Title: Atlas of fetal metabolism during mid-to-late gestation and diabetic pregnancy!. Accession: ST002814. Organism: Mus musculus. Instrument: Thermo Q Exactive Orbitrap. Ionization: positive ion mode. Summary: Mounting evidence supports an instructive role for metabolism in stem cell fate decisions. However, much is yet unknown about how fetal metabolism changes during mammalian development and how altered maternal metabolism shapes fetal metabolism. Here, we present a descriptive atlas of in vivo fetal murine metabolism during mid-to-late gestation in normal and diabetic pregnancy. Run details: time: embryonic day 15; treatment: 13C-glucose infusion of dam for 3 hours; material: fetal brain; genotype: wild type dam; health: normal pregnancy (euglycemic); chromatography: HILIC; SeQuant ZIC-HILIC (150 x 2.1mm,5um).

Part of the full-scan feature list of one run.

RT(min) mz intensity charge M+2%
2.68 170.0920 4.6e4 - -
2.68 207.1234 3.6e4 - -
2.68 445.1635 3.5e4 - -
2.68 225.1591 3.1e4 - -
2.68 124.0966 2.7e4 - -
2.68 332.3302 2.4e4 - -
2.68 216.0661 1.7e4 - -
2.68 434.3335 1.6e4 - -
2.73 146.0267 2.2e5 1 -
2.73 250.0926 1.5e5 - -
2.73 123.0700 8.1e4 - -
2.73 212.0638 5.8e4 - -
2.73 262.0232 5.7e4 - -
2.73 247.1726 5.4e4 - -
2.73 304.2988 4.6e4 - -
2.73 190.0494 4.0e4 - -
2.73 147.0760 3.4e4 - -
2.73 176.1276 3.2e4 - -
2.73 244.2626 3.1e4 - -
2.79 212.1288 9.8e4 - -
2.79 212.0581 6.7e4 - -
2.79 380.0857 6.2e4 - -
2.79 192.1226 1.9e4 - -
2.79 279.1332 1.8e4 - -
2.79 146.1648 1.7e4 - -
2.79 250.1279 1.4e4 - -
2.84 124.0391 1.7e4 - -
2.84 244.9969 1.6e4 - -
2.90 148.0333 5.0e4 - -
2.90 209.0683 4.5e4 - -
2.90 115.0502 2.3e4 - -
2.90 274.1751 2.0e4 - -
2.90 104.0724 1.3e4 - -
2.95 189.1229 6.1e4 - -
2.95 212.1739 6.1e4 - -
2.95 150.0546 5.5e4 - -
2.95 154.0606 3.3e4 - -
2.95 256.0582 3.0e4 - -
2.95 260.1597 2.4e4 - -
2.95 251.0960 2.2e4 - -
3.01 219.1334 8.0e4 - -
3.01 240.1012 5.6e4 - -
3.01 212.1251 5.0e4 - -
3.01 219.0179 4.8e4 - -
3.01 169.0604 4.8e4 - -
3.01 462.1488 2.7e4 - -
3.01 232.1170 2.0e4 - -
3.01 232.0594 1.8e4 - -
3.01 211.1436 1.7e4 - -
3.01 118.1226 1.4e4 - -
3.01 305.0846 1.4e4 - -
3.06 286.1023 8.1e4 - -
3.06 145.0969 1.7e4 - -
3.06 241.1044 1.7e4 - -
3.06 117.0546 1.6e4 - -
3.06 225.0898 1.4e4 - -
3.06 232.0612 1.3e4 - -
3.06 248.1122 1.3e4 - -
3.06 227.2113 1.3e4 - -
3.06 180.0870 1.2e4 - -
3.06 213.1229 1.0e4 - -
3.11 283.1027 1.6e5 1 -
3.11 206.0806 8.1e4 - -
3.11 309.3252 7.9e4 1 -
3.11 168.1015 3.9e4 - -
3.11 148.1328 3.8e4 - -
3.11 223.1072 2.0e4 - -
3.11 427.1536 1.7e4 - -
3.11 232.1418 1.6e4 - -
3.11 225.1340 1.3e4 - -
3.11 252.0475 1.3e4 - -
3.11 231.1157 1.2e4 - -
3.16 151.0610 1.1e5 - -
3.16 312.1291 6.9e4 - -
3.16 165.0858 5.8e4 - -
3.16 229.0814 2.6e4 - -
3.16 224.0910 2.4e4 - -
3.16 254.1013 2.0e4 - -
3.16 164.0914 1.9e4 - -
3.16 280.1618 1.8e4 - -
3.16 221.0147 1.5e4 - -
3.16 230.1743 9.4e3 - -
3.22 453.1861 9.4e4 1 -
3.22 377.1442 3.4e4 - -
3.22 170.0807 2.7e4 - -
3.22 151.0862 1.3e4 - -
3.22 468.2427 1.2e4 - -
3.27 222.1211 1.6e5 1 -
3.27 258.0729 1.6e5 - -
3.27 220.0314 1.4e5 1 -
3.27 220.1316 4.2e4 - -
3.27 220.1349 2.9e4 - -
3.27 405.1983 1.5e4 - -
3.27 166.0495 1.4e4 - -
3.33 461.2089 1.4e5 1 -
3.33 150.1121 9.2e4 - -
3.33 113.0346 7.8e4 - -
3.33 220.0714 3.3e4 - -
3.33 156.9980 2.4e4 - -
3.33 203.1021 2.0e4 - -
3.33 274.1641 1.5e4 - -
3.33 262.1429 1.4e4 - -
3.33 261.0279 1.3e4 - -
3.33 242.0892 1.1e4 - -
3.33 277.0941 9.0e3 - -
3.38 281.2941 7.6e4 - -
3.38 220.1029 5.5e4 - -
3.38 217.0817 3.4e4 - -
3.38 74.0605 3.4e4 - -
3.38 346.0721 3.0e4 - -
3.38 98.0232 3.0e4 - -
3.38 264.0809 2.9e4 - -
3.38 256.1172 2.3e4 - -
3.38 180.1014 2.3e4 - -
3.38 354.2836 2.1e4 - -
3.38 271.1130 1.9e4 - -
3.38 434.0371 1.9e4 - -
3.38 191.1022 1.4e4 - -
3.38 185.0997 1.3e4 - -
3.43 261.1200 4.5e4 - -
3.43 220.0997 2.7e4 - -
3.43 257.1120 2.3e4 - -
3.43 259.0766 1.7e4 - -
3.43 196.0163 1.7e4 - -
3.43 391.9595 1.6e4 - -
3.43 305.1233 1.3e4 - -
3.49 246.1135 1.2e5 1 -
3.49 390.2220 4.0e4 - -
3.49 245.1174 2.7e4 - -
3.49 178.0528 2.4e4 - -
3.49 212.0720 2.3e4 - -
3.49 251.0769 1.8e4 - -
3.49 480.2300 1.8e4 - -
3.49 269.1000 1.5e4 - -
3.49 273.1198 1.3e4 - -
3.49 270.1802 1.3e4 - -
3.49 279.1006 9.1e3 - -
3.54 212.0906 1.7e5 - -
3.54 220.1517 1.5e5 1 -
3.54 220.1061 1.4e5 - -
3.54 324.0903 8.6e4 - -
3.54 220.0275 7.9e4 - -
3.54 182.0556 5.8e4 - -
3.54 220.0964 4.5e4 - -
3.54 342.2009 4.3e4 - -
3.54 214.0681 2.2e4 - -
3.54 323.0942 2.2e4 - -
3.54 81.0451 1.4e4 - -
3.54 225.1224 1.3e4 - -
3.54 396.9149 1.3e4 - -
3.54 143.0699 1.1e4 - -
3.54 195.0647 1.1e4 - -
3.59 114.0549 1.8e5 - -
3.59 220.1548 1.1e5 1 -
3.59 184.0963 1.1e5 - -
3.59 90.0553 8.4e4 - -
3.59 139.0498 5.7e4 - -
3.59 135.0752 4.1e4 - -
3.59 220.1624 4.0e4 - -
3.59 126.0660 2.9e4 - -
3.59 332.1842 2.1e4 - -
3.59 227.1018 1.5e4 - -
3.59 226.1064 1.4e4 - -
3.65 146.0807 1.4e5 1 -
3.65 220.2052 1.2e5 1 -
3.65 256.1647 1.2e5 - -
3.65 220.0840 1.1e5 1 -
3.65 245.1487 1.1e5 1 -
3.65 212.0622 8.5e4 - -
3.65 242.1119 6.4e4 - -
3.65 252.1432 5.4e4 - -
3.65 479.1903 4.2e4 - -
3.65 234.9816 3.0e4 - -
3.65 401.1005 2.6e4 - -
3.65 182.0475 2.2e4 - -
3.65 271.0917 1.9e4 - -
3.65 156.0650 1.8e4 - -
3.65 346.1598 1.6e4 - -
3.65 136.1038 1.5e4 - -
3.65 370.2323 1.3e4 - -
3.65 227.1996 9.4e3 - -
3.70 168.0319 2.2e5 1 11
3.70 276.1795 1.4e5 - -
3.70 192.0860 1.3e5 1 -
3.70 220.0810 1.1e5 1 -
3.70 313.1745 5.5e4 - -
3.70 190.0139 4.7e4 - -
3.70 245.0945 4.7e4 - -
3.70 195.0961 4.2e4 - -
3.70 211.9956 3.7e4 - -
3.70 218.1018 3.2e4 - -
3.70 126.0217 3.1e4 - -
3.70 355.1710 2.7e4 - -
3.70 347.1485 1.8e4 - -
3.70 173.0917 1.8e4 - -
3.70 136.0438 1.6e4 - -
3.70 200.1640 1.3e4 - -
3.75 215.1384 1.2e5 - -
3.75 171.0758 8.5e4 - -
3.75 258.1690 5.3e4 - -
